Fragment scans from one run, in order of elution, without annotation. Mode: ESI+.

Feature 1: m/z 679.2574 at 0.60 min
(464.0563; 4),
(367.1465; 7),
(366.1432; 27),
(365.1369; 100),
(338.1142; 11),
(338.0578; 4),
(337.1071; 41),
(219.0636; 3),
(121.0275; 3)

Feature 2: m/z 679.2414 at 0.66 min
(456.0157; 4),
(448.0939; 4),
(397.0099; 4),
(396.7188; 3),
(367.1476; 6),
(366.1402; 34),
(365.1370; 100),
(339.1058; 4),
(338.1067; 11),
(337.1074; 60),
(324.9660; 3),
(253.0186; 4),
(219.0769; 4),
(163.0778; 7)

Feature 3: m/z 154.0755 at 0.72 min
(154.0751; 100),
(145.0154; 8),
(131.9775; 15),
(131.0402; 8),
(129.0225; 8),
(125.0585; 14),
(122.0281; 10),
(114.0486; 15),
(113.9613; 13),
(113.0591; 9),
(111.0814; 8),
(111.0452; 23),
(105.0353; 12),
(90.9446; 7)

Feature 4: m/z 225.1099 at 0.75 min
(225.1111; 100),
(207.0848; 11),
(203.0554; 7),
(188.0727; 7),
(184.0275; 7),
(167.0661; 12),
(161.9638; 8),
(150.9842; 6),
(147.0844; 6),
(135.0459; 9),
(131.0511; 6),
(127.0789; 6),
(126.9855; 8),
(112.0869; 7)

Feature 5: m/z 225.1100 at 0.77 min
(225.1098; 100),
(214.9842; 11),
(206.0823; 15),
(182.0274; 9),
(174.0749; 12),
(172.0302; 11),
(167.1048; 10),
(164.9868; 11),
(154.0810; 10),
(137.1346; 13),
(127.1091; 11),
(116.9696; 10),
(105.0344; 13),
(85.0903; 9)

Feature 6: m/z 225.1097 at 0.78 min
(225.1103; 100),
(206.9784; 7),
(206.1160; 7),
(203.9843; 8),
(202.9939; 9),
(189.1348; 9),
(188.0829; 8),
(181.0931; 7),
(164.0366; 8),
(163.1602; 9),
(160.9820; 8),
(139.0451; 15),
(134.9715; 9),
(124.0694; 8)

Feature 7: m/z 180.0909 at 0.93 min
(180.0912; 100),
(173.0480; 7),
(171.0855; 76),
(157.0421; 12),
(153.0748; 6),
(152.9850; 6),
(149.0598; 5),
(145.0518; 5),
(143.1042; 5),
(130.0291; 5),
(126.0894; 7),
(99.0834; 4),
(98.9854; 5),
(83.0529; 7)

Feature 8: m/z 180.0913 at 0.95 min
(180.0914; 88),
(171.0856; 100),
(155.1462; 6),
(151.0681; 4),
(150.9694; 4),
(144.0664; 8),
(143.1098; 11),
(143.0843; 4),
(141.9641; 5),
(137.0596; 8),
(135.0798; 4),
(119.0872; 5),
(118.0465; 9),
(109.0423; 4)

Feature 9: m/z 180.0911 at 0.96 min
(180.0908; 99),
(171.0863; 100),
(162.0807; 6),
(159.0346; 6),
(144.0645; 4),
(143.1073; 7),
(125.0938; 4),
(123.0426; 3),
(107.0877; 3)

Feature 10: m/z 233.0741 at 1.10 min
(223.0900; 32),
(218.0735; 97),
(215.0207; 31),
(214.1326; 30),
(210.9732; 51),
(209.0624; 44),
(197.1174; 34),
(170.0621; 48),
(159.0930; 31),
(143.1084; 46),
(126.1401; 36),
(123.0426; 29),
(113.9638; 36),
(105.0329; 100)

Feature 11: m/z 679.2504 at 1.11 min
(582.2372; 3),
(488.0022; 3),
(367.1393; 3),
(366.1398; 20),
(365.1377; 100),
(362.0630; 4),
(339.1164; 7),
(338.1054; 17),
(337.1071; 58),
(337.0669; 3),
(97.0631; 4)

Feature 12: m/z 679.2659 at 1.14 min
(519.1284; 4),
(388.8620; 3),
(366.1401; 23),
(365.1335; 100),
(339.1147; 4),
(337.9665; 3),
(337.1040; 53)

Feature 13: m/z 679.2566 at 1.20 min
(521.8671; 4),
(399.9595; 3),
(366.1411; 17),
(365.1357; 100),
(338.1066; 12),
(337.1058; 53),
(337.0468; 3)

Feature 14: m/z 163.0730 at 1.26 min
(163.0754; 100),
(152.0623; 6),
(142.9857; 7),
(139.9845; 11),
(117.0390; 8),
(105.0340; 23),
(77.0062; 6)

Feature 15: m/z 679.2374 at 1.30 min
(367.1425; 5),
(366.1377; 33),
(365.1354; 100),
(339.1115; 3),
(338.1049; 16),
(337.1048; 56),
(319.0634; 3),
(256.1726; 4)

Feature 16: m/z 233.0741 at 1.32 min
(218.0721; 100),
(215.0184; 83),
(207.0537; 38),
(205.9768; 47),
(201.9271; 66),
(186.9242; 68),
(178.9991; 51),
(171.0139; 40),
(106.0317; 38),
(105.0330; 60)

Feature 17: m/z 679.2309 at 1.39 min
(367.1399; 7),
(366.1401; 21),
(365.1356; 100),
(339.1155; 4),
(338.1074; 17),
(337.1026; 56)

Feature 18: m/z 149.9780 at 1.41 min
(149.9776; 78),
(138.0597; 13),
(128.0213; 8),
(124.9846; 10),
(118.9290; 8),
(117.9721; 9),
(117.0377; 9),
(106.0360; 19),
(105.0328; 100),
(95.0512; 6),
(88.0144; 8),
(77.0386; 9)

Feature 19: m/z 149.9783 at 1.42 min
(149.9774; 100),
(134.9976; 6),
(134.0601; 9),
(131.0870; 16),
(126.9171; 7),
(125.0241; 16),
(123.0824; 7),
(110.0117; 5),
(105.0340; 99),
(104.0083; 8),
(95.0493; 5),
(88.9298; 9)

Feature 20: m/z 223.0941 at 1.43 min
(223.0965; 100),
(219.1933; 7),
(215.0206; 6),
(202.0703; 6),
(201.0409; 5),
(198.9547; 5),
(188.9918; 6),
(187.0626; 5),
(163.1062; 6),
(163.0253; 5),
(150.9859; 7),
(139.1052; 6),
(109.0606; 4),
(105.0300; 13)

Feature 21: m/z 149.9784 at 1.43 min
(149.9778; 100),
(140.9490; 6),
(132.0011; 24),
(115.9988; 7),
(106.0434; 13),
(105.0331; 88),
(105.0098; 11),
(104.0079; 5),
(102.0328; 7),
(98.9751; 11)

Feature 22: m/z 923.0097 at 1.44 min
(923.0133; 100),
(790.9985; 19),
(789.9926; 53),
(677.9792; 35),
(657.9602; 10),
(566.9561; 11),
(565.9655; 10),
(543.9597; 10),
(453.9512; 11),
(433.9473; 11),
(339.9443; 8),
(321.9288; 10),
(250.9134; 7),
(247.9332; 20)

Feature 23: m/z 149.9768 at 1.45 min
(149.9770; 100),
(147.0475; 8),
(115.0225; 10),
(106.0375; 6),
(105.0319; 38),
(77.0400; 5)

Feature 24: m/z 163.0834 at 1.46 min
(139.9840; 8),
(135.0436; 7),
(131.0511; 9),
(105.0327; 100)

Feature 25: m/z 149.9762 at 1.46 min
(149.9779; 100),
(135.0495; 11),
(134.9521; 6),
(132.0046; 10),
(128.0187; 5),
(126.9659; 7),
(122.0179; 8),
(119.0895; 5),
(106.0374; 21),
(105.0336; 56),
(99.0035; 8)

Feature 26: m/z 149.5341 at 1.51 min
(138.0589; 9),
(132.0072; 7),
(131.0832; 9),
(127.0014; 7),
(106.0353; 4),
(105.0331; 100),
(100.0230; 9),
(97.0082; 7),
(91.0560; 6),
(88.0097; 6),
(87.0436; 8)

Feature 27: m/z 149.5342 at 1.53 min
(139.0187; 14),
(132.0796; 8),
(123.0847; 9),
(121.0273; 12),
(115.0204; 17),
(105.0343; 100),
(77.0363; 11)

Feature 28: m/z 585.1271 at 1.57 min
(423.0845; 10),
(422.0859; 19),
(421.0784; 61),
(404.0769; 15),
(403.0675; 66),
(275.0426; 30),
(269.1303; 7),
(258.0296; 7),
(257.0339; 100),
(240.0258; 7),
(239.0226; 58),
(223.0202; 9),
(221.0113; 35),
(202.9998; 9)

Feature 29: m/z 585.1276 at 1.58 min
(422.0852; 13),
(421.0806; 72),
(404.0743; 31),
(403.0686; 68),
(337.1075; 16),
(276.0443; 10),
(275.0480; 21),
(258.0329; 11),
(257.0337; 100),
(256.8928; 11),
(240.0316; 13),
(239.0225; 69),
(221.0082; 15),
(160.9904; 9)

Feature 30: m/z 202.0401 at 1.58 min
(202.0408; 41),
(197.0084; 14),
(183.0770; 18),
(181.0332; 18),
(179.0018; 21),
(167.0580; 13),
(165.0918; 15),
(165.0458; 30),
(160.9909; 20),
(160.1150; 13),
(154.9404; 20),
(141.0934; 14),
(124.0462; 28),
(123.0451; 100)

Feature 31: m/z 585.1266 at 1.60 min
(422.0822; 22),
(421.0851; 44),
(404.0766; 18),
(403.0683; 76),
(276.0456; 12),
(275.0431; 26),
(271.1627; 12),
(258.0353; 12),
(257.0325; 100),
(239.0236; 43),
(223.0953; 20),
(221.0106; 15),
(203.0009; 11),
(165.0490; 12)

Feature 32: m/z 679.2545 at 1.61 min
(366.1413; 22),
(365.1364; 100),
(338.1087; 16),
(337.1042; 59),
(337.0035; 5),
(313.0612; 5)

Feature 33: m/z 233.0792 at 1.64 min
(233.0769; 100),
(215.0295; 7),
(214.7836; 5),
(209.9552; 3),
(203.0266; 3),
(200.0679; 5),
(197.0114; 6),
(180.0326; 5),
(180.0119; 5),
(177.0468; 3),
(170.9962; 3),
(160.9977; 3),
(128.9863; 3),
(105.0320; 5)

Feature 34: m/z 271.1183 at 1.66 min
(271.1174; 100),
(228.1111; 15),
(212.0698; 15),
(211.1017; 7),
(209.0686; 9),
(203.9992; 11),
(197.0070; 5),
(193.0746; 5),
(169.0649; 7),
(167.0185; 5),
(159.0617; 6),
(125.1325; 6),
(108.0468; 7),
(105.0240; 9)

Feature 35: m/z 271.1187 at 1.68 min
(271.1176; 100),
(258.0221; 8),
(249.0769; 10),
(247.0477; 13),
(236.0709; 7),
(228.1111; 11),
(190.9556; 7),
(168.9881; 9),
(156.0495; 8),
(151.0589; 7),
(151.0409; 12),
(126.0554; 8),
(125.0593; 8),
(105.0327; 11)

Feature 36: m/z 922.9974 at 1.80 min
(790.9862; 16),
(789.9906; 100),
(678.9702; 12),
(677.9739; 60),
(675.9803; 18),
(566.9482; 14),
(565.9647; 34),
(453.9491; 31),
(433.9444; 13),
(431.9389; 12),
(321.9287; 31),
(319.9351; 17),
(250.9166; 21),
(247.9332; 32)

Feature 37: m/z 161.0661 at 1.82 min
(161.0651; 100),
(150.0580; 7),
(148.0530; 7),
(143.0894; 6),
(138.0433; 5),
(137.9840; 4),
(135.0493; 7),
(127.0042; 4),
(119.0012; 5),
(108.0424; 11),
(105.0334; 22),
(97.9947; 5),
(97.9669; 5),
(91.0530; 4)

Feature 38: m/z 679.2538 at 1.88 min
(367.1368; 3),
(366.1405; 39),
(365.1361; 100),
(365.0854; 8),
(338.1092; 13),
(337.1042; 53)

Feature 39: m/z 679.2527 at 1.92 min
(577.8394; 3),
(367.1490; 4),
(366.1396; 28),
(365.1365; 100),
(339.1143; 6),
(338.1139; 9),
(337.1048; 57)

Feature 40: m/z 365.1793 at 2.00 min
(348.1770; 23),
(347.1639; 100),
(347.1304; 16),
(342.1564; 20),
(331.1141; 17),
(319.1642; 16),
(302.0886; 17),
(301.0975; 17),
(267.0916; 16),
(216.0629; 15),
(193.0851; 21),
(189.1603; 17),
(167.0688; 31),
(163.0756; 16)

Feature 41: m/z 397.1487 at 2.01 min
(397.1470; 100),
(362.1562; 8),
(288.0760; 9),
(261.0669; 8),
(234.0908; 8),
(229.0715; 9),
(210.0807; 13),
(209.0764; 21),
(193.0895; 8),
(167.0673; 8),
(137.0715; 8),
(123.0774; 7),
(123.0448; 10),
(90.9662; 8)

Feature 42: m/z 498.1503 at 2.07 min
(498.1522; 89),
(453.1300; 11),
(337.0986; 7),
(317.1175; 8),
(281.1014; 11),
(268.0750; 9),
(227.0927; 13),
(209.0760; 9),
(207.0211; 7),
(186.0825; 13),
(185.0809; 100),
(153.0570; 15),
(133.0485; 12),
(115.0375; 10)

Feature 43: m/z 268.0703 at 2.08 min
(249.1542; 48),
(239.9939; 36),
(232.1002; 33),
(232.0600; 53),
(210.0770; 49),
(201.0023; 36),
(200.0500; 37),
(187.9798; 36),
(185.0854; 100),
(172.0171; 42),
(169.1230; 41),
(166.0849; 40),
(133.0051; 36),
(97.1001; 47)

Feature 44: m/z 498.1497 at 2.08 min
(498.1509; 43),
(299.1176; 15),
(283.1527; 9),
(251.1258; 13),
(242.0528; 8),
(227.0943; 14),
(223.0585; 14),
(209.0809; 15),
(186.0818; 9),
(185.0793; 100),
(171.0698; 10),
(170.0579; 13),
(154.0597; 8),
(133.0499; 18)

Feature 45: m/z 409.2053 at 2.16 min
(409.2045; 100),
(407.1967; 11),
(392.1952; 14),
(391.1901; 27),
(386.1318; 7),
(385.2248; 6),
(344.0496; 7),
(338.0715; 8),
(321.1245; 12),
(277.0824; 7),
(239.0136; 9),
(188.9486; 7),
(134.0433; 7),
(125.0650; 9)

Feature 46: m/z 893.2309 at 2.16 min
(893.2326; 34),
(889.2322; 7),
(888.4941; 7),
(747.2037; 7),
(732.7691; 8),
(725.0611; 7),
(641.1910; 7),
(526.5851; 6),
(449.1027; 8),
(444.3865; 7),
(373.9008; 7),
(288.0604; 10),
(287.0549; 100),
(233.0886; 7)

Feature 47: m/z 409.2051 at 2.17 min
(409.2024; 100),
(407.0298; 9),
(391.1918; 64),
(378.1570; 6),
(349.1017; 7),
(345.1614; 6),
(336.0571; 6),
(335.8503; 7),
(308.1121; 6),
(303.0367; 6),
(236.0791; 6),
(159.0392; 8),
(136.9328; 6),
(85.0833; 7)

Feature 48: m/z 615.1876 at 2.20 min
(339.1086; 6),
(338.1080; 19),
(337.1049; 100),
(301.0700; 12)

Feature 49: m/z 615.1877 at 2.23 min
(338.1158; 18),
(337.1047; 100),
(301.0690; 12)

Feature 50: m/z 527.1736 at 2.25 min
(527.1759; 100),
(467.1578; 4),
(465.1747; 6),
(441.1563; 4),
(367.1434; 4),
(337.0948; 4),
(329.0854; 11),
(283.1600; 4),
(283.1141; 5),
(267.1443; 5),
(265.1351; 4),
(221.0814; 4),
(220.0721; 13),
(207.1419; 4)

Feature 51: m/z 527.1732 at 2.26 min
(527.1728; 100),
(525.0618; 7),
(465.1731; 8),
(383.1341; 9),
(337.1035; 13),
(329.0773; 8),
(318.0352; 7),
(280.1151; 9),
(267.1280; 10),
(266.1426; 6),
(243.0727; 9),
(241.1929; 7),
(217.0631; 7),
(195.0536; 6)

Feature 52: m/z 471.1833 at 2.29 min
(471.1837; 100),
(469.1965; 3),
(469.1295; 3),
(377.1265; 3),
(263.0963; 3),
(243.0852; 3),
(235.0999; 3),
(234.0853; 11),
(191.0714; 4),
(185.0416; 7),
(181.0502; 5),
(145.1196; 3),
(140.0487; 3),
(113.0233; 3)

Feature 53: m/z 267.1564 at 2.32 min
(256.9395; 43),
(249.1080; 100),
(232.9909; 36),
(215.0242; 44),
(210.1228; 40),
(175.0802; 35),
(174.0987; 39),
(170.0678; 50),
(165.1316; 36),
(165.0958; 42),
(149.0947; 36),
(131.0833; 35),
(128.0468; 35),
(115.0517; 41)

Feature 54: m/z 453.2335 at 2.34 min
(453.2325; 100),
(451.2269; 12),
(437.1033; 7),
(436.2070; 5),
(435.2185; 24),
(389.1027; 5),
(340.2213; 8),
(326.1067; 5),
(313.1375; 5),
(299.1288; 5),
(277.0565; 7),
(271.0141; 5),
(239.1419; 7),
(179.0497; 6)

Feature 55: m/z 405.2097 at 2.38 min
(405.2087; 100),
(362.0428; 8),
(347.1723; 31),
(334.0931; 12),
(333.0868; 7),
(325.0075; 7),
(265.1363; 7),
(256.0126; 8),
(214.0486; 9),
(183.0086; 7),
(170.0229; 9),
(167.0737; 11),
(149.0579; 7),
(105.0351; 10)

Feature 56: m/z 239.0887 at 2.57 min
(239.0909; 100),
(220.1117; 10),
(219.0571; 10),
(194.0524; 6),
(191.0625; 5),
(178.1149; 5),
(163.0759; 11),
(162.0961; 6),
(161.0952; 5),
(145.0498; 6),
(135.0795; 8),
(133.1050; 6),
(129.0626; 5),
(123.0750; 10)

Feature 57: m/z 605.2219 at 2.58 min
(605.2241; 100),
(602.2034; 10),
(366.1443; 12),
(365.1423; 18),
(348.1061; 6),
(338.1107; 7),
(337.1064; 26),
(293.1310; 6),
(291.1232; 8),
(290.0753; 6),
(226.9544; 6),
(219.0747; 6),
(208.0989; 6),
(181.0524; 14)

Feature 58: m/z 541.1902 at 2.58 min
(541.1923; 100),
(539.2644; 7),
(523.2754; 9),
(516.5050; 7),
(508.0245; 5),
(498.4844; 6),
(476.1401; 6),
(345.0580; 6),
(338.1063; 12),
(337.1066; 19),
(337.0715; 6),
(329.0855; 6),
(283.1439; 6),
(181.0509; 13)

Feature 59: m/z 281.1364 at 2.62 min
(281.1370; 100),
(265.1363; 2),
(263.1190; 3),
(258.9154; 3),
(253.1140; 2),
(251.1251; 15),
(245.0830; 2),
(187.1213; 3),
(165.0894; 7),
(143.1124; 3),
(140.0354; 3),
(139.0371; 4),
(137.0593; 3),
(105.0425; 4)

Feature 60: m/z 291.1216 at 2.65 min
(291.1196; 100),
(275.1541; 11),
(273.0622; 8),
(269.1196; 9),
(256.9363; 18),
(219.0480; 12),
(217.0721; 8),
(204.0735; 10),
(200.0670; 14),
(192.8835; 9),
(142.9640; 8),
(137.0984; 13),
(111.0826; 10),
(106.0411; 9)

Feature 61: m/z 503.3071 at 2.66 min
(503.3017; 100),
(501.2298; 13),
(459.2818; 12),
(412.1122; 11),
(371.2307; 11),
(265.1577; 19),
(243.0188; 12),
(242.0525; 15),
(221.1381; 12),
(207.1009; 14),
(177.1085; 42),
(133.0857; 95),
(131.0694; 25),
(89.0592; 82)

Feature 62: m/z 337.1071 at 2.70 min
(337.1041; 100),
(335.1355; 1),
(314.1018; 5),
(305.0981; 12),
(296.0901; 1),
(292.9162; 1),
(249.1116; 3),
(247.0504; 1),
(242.0814; 1),
(219.0991; 1),
(205.0857; 1),
(189.0855; 1),
(173.0567; 1),
(145.0656; 1)

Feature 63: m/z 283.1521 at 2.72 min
(283.1517; 100),
(281.1351; 15),
(266.1512; 13),
(257.0417; 10),
(251.1228; 10),
(241.0753; 10),
(195.0973; 8),
(183.1012; 16),
(181.0498; 40),
(177.0943; 8),
(128.9853; 12),
(124.0492; 8),
(123.0420; 68),
(98.9788; 11)

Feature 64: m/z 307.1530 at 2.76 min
(307.1505; 100),
(298.1114; 11),
(249.1104; 20),
(210.8868; 8),
(207.0525; 8),
(192.0539; 8),
(168.9924; 9),
(164.0721; 15),
(152.0293; 13),
(151.0793; 8),
(150.9860; 9),
(143.0783; 9),
(127.0709; 9),
(124.0826; 12)

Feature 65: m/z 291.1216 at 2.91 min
(291.1205; 100),
(273.1868; 11),
(262.0364; 7),
(260.1276; 10),
(209.0811; 15),
(205.0550; 7),
(193.1203; 12),
(183.1120; 8),
(171.1167; 7),
(160.0778; 8),
(151.0480; 8),
(137.0522; 7),
(135.0103; 8),
(121.0691; 7)

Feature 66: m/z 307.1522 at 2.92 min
(307.1536; 100),
(305.1302; 24),
(296.0655; 11),
(271.0492; 7),
(213.0475; 6),
(203.0840; 9),
(189.1695; 6),
(180.0780; 6),
(175.0339; 6),
(173.0480; 9),
(170.0858; 7),
(149.0617; 6),
(115.0197; 7),
(109.1018; 6)

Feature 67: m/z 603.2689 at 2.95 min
(433.1758; 7),
(417.1635; 4),
(416.1668; 21),
(415.1640; 100),
(264.0843; 4),
(263.0804; 42),
(246.0752; 4),
(245.0704; 31),
(227.0591; 21),
(209.0497; 4),
(181.0502; 4)

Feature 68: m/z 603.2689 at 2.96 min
(433.1739; 7),
(417.1649; 5),
(416.1663; 17),
(415.1646; 100),
(264.0790; 6),
(263.0798; 44),
(246.0737; 3),
(245.0703; 30),
(227.0597; 12)

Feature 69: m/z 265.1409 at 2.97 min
(265.1426; 100),
(263.0786; 5),
(249.1472; 5),
(247.1799; 4),
(227.0595; 4),
(209.1152; 4),
(197.1179; 4),
(190.0618; 4),
(179.1181; 4),
(173.0568; 4),
(159.0113; 4),
(149.0968; 7),
(141.0891; 6),
(130.0689; 4)

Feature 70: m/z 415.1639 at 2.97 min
(415.1661; 100),
(413.1793; 12),
(378.2281; 10),
(267.0793; 8),
(264.0805; 20),
(263.0786; 78),
(245.0685; 44),
(227.0578; 34),
(217.0815; 9),
(209.0476; 14),
(187.0920; 9),
(181.0901; 8),
(165.0254; 9),
(154.1245; 10)

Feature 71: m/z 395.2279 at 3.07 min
(395.2331; 20),
(393.1853; 11),
(233.1275; 9),
(232.1288; 10),
(221.1400; 16),
(210.1186; 12),
(177.1111; 11),
(166.0896; 26),
(155.0978; 11),
(153.0881; 10),
(144.0742; 19),
(133.0877; 25),
(102.0685; 18),
(89.0602; 100)

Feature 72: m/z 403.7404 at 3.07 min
(395.7367; 33),
(395.2267; 44),
(384.2176; 31),
(283.1718; 23),
(262.1270; 24),
(241.1353; 37),
(233.0370; 23),
(188.1030; 54),
(177.1068; 32),
(167.0724; 36),
(166.9817; 23),
(166.0539; 22),
(105.0267; 23),
(89.0585; 100)

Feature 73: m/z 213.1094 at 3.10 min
(213.1082; 100),
(204.0936; 6),
(201.0746; 8),
(150.0632; 75),
(149.0951; 6),
(149.0618; 40),
(145.1042; 7),
(144.0449; 6),
(140.0262; 6),
(137.0972; 7),
(135.0968; 6),
(106.0361; 24),
(105.0334; 26),
(99.0450; 8)

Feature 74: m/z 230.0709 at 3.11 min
(230.0712; 100),
(225.0625; 7),
(215.0232; 34),
(212.1018; 4),
(207.0532; 6),
(197.0125; 30),
(181.0365; 4),
(179.0013; 14),
(163.0282; 8),
(160.9918; 5),
(150.0638; 15),
(149.0597; 18),
(106.0359; 7),
(105.0335; 58)

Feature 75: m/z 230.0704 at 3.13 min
(230.0709; 100),
(225.0634; 9),
(216.0273; 4),
(215.0225; 33),
(207.0542; 5),
(197.0131; 22),
(181.0399; 7),
(179.0010; 14),
(163.0262; 5),
(160.9921; 5),
(150.0621; 19),
(149.0594; 15),
(106.0363; 6),
(105.0335; 53)

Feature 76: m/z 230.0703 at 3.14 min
(230.0707; 100),
(225.0727; 3),
(215.0238; 30),
(212.0969; 3),
(207.0542; 5),
(197.0119; 25),
(181.0391; 9),
(179.0014; 15),
(163.0281; 5),
(160.9916; 6),
(150.0629; 13),
(149.0593; 16),
(106.0368; 6),
(105.0335; 58)

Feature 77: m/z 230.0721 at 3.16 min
(230.0710; 100),
(225.0631; 5),
(216.0280; 5),
(215.0237; 34),
(212.1013; 7),
(207.0546; 6),
(197.0136; 23),
(181.0386; 6),
(179.0000; 13),
(163.0263; 17),
(160.9903; 10),
(150.0629; 18),
(149.0585; 25),
(105.0331; 37)

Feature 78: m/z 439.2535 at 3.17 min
(437.2457; 4),
(437.1244; 4),
(233.0792; 100),
(210.1145; 3),
(188.1023; 7),
(177.1128; 11),
(166.0886; 7),
(133.0874; 11),
(89.0599; 17),
(80.0546; 3)

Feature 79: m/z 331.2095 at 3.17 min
(331.2099; 100),
(329.1881; 6),
(297.2045; 2),
(297.1251; 3),
(282.0893; 4),
(230.0748; 3),
(230.0500; 2),
(226.1127; 3),
(215.0289; 3),
(203.1493; 2),
(193.0505; 2),
(150.0661; 5),
(149.0596; 71),
(105.0339; 4)

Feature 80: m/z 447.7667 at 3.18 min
(439.7558; 29),
(428.2645; 27),
(285.0587; 20),
(243.1251; 20),
(235.1251; 20),
(235.0826; 90),
(234.0811; 75),
(233.0797; 100),
(188.1024; 45),
(166.0906; 29),
(149.0472; 22),
(144.0767; 22),
(133.0831; 43),
(89.0609; 41)

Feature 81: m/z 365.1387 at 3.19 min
(365.1373; 100),
(318.0970; 2),
(311.1237; 2),
(285.0686; 3),
(277.1532; 3),
(243.0819; 2),
(239.0311; 2),
(230.0708; 3),
(181.0447; 3),
(179.0936; 2),
(150.0141; 2),
(131.0945; 3),
(126.0559; 2),
(118.0922; 2)

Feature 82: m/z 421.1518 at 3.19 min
(421.1517; 75),
(419.2106; 9),
(371.2346; 8),
(247.0840; 51),
(233.0768; 13),
(229.0779; 43),
(217.0735; 14),
(211.0972; 51),
(211.0613; 23),
(197.0140; 11),
(163.1158; 9),
(150.0622; 10),
(149.0602; 100),
(105.0335; 21)

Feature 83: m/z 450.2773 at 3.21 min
(251.1593; 14),
(239.1168; 15),
(221.1396; 28),
(199.1207; 22),
(197.0140; 10),
(179.1317; 11),
(177.1120; 76),
(173.1399; 11),
(155.0989; 45),
(146.0947; 23),
(133.0842; 90),
(102.0663; 28),
(89.0590; 100),
(80.0552; 15)

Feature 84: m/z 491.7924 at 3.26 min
(483.7838; 92),
(298.1731; 47),
(281.1681; 43),
(267.1488; 55),
(263.1259; 45),
(263.0944; 44),
(232.1321; 45),
(221.1126; 62),
(177.1155; 55),
(166.0938; 64),
(149.0627; 46),
(144.0791; 100),
(133.0839; 43),
(89.0591; 83)

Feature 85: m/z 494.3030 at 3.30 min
(491.1334; 14),
(337.1042; 15),
(267.1617; 12),
(265.1674; 15),
(233.0739; 22),
(221.1370; 57),
(199.1190; 20),
(189.0442; 12),
(177.1124; 89),
(164.1005; 17),
(134.0942; 18),
(133.0861; 78),
(89.0585; 100),
(80.0546; 14)

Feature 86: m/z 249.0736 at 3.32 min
(249.0722; 55),
(238.1277; 18),
(229.0867; 22),
(227.1155; 20),
(226.8407; 17),
(219.0463; 20),
(218.0678; 18),
(197.0158; 17),
(196.0638; 19),
(192.1047; 16),
(179.0043; 19),
(156.0454; 23),
(147.0886; 18),
(129.0524; 100)

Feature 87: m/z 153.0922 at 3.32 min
(153.0904; 100),
(142.0668; 7),
(135.1154; 11),
(127.0388; 6),
(124.0142; 11),
(107.0850; 5),
(105.0433; 5),
(97.0655; 7),
(96.0481; 7),
(94.0751; 7),
(93.0768; 9),
(91.0545; 5)

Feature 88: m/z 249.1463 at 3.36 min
(249.1461; 100),
(247.1297; 4),
(243.0954; 2),
(197.0099; 3),
(193.1296; 2),
(189.0484; 3),
(180.0635; 3),
(179.0069; 2),
(178.0752; 3),
(177.0430; 3),
(157.0446; 3),
(150.0891; 3),
(129.0530; 3),
(111.0453; 2)

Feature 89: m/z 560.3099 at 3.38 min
(560.3104; 100),
(558.3428; 8),
(558.2929; 3),
(557.8259; 15),
(557.3012; 12),
(549.8104; 8),
(549.3161; 13),
(337.1063; 7),
(265.1572; 4),
(232.1282; 4),
(177.1126; 8),
(166.0906; 5),
(133.0902; 7),
(89.0610; 11)

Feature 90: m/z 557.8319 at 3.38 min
(557.8273; 88),
(549.8231; 31),
(549.3176; 41),
(546.8404; 41),
(338.1074; 19),
(259.0822; 29),
(254.1499; 26),
(233.0720; 19),
(210.1250; 45),
(188.1047; 45),
(177.1114; 32),
(133.0867; 100),
(102.0697; 25),
(89.0592; 93)

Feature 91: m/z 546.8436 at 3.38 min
(531.1924; 3),
(339.1117; 4),
(338.1074; 19),
(337.1046; 100),
(276.1667; 3),
(233.0793; 7),
(188.1059; 5),
(179.0713; 6),
(177.1157; 5),
(166.0895; 5),
(133.0869; 8),
(89.0588; 12)

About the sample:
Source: Homo sapiens
MS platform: maXis
Material: feces
Data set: Danone fermentation study
Tags: fecal, fermentation, fermented foods
MassIVE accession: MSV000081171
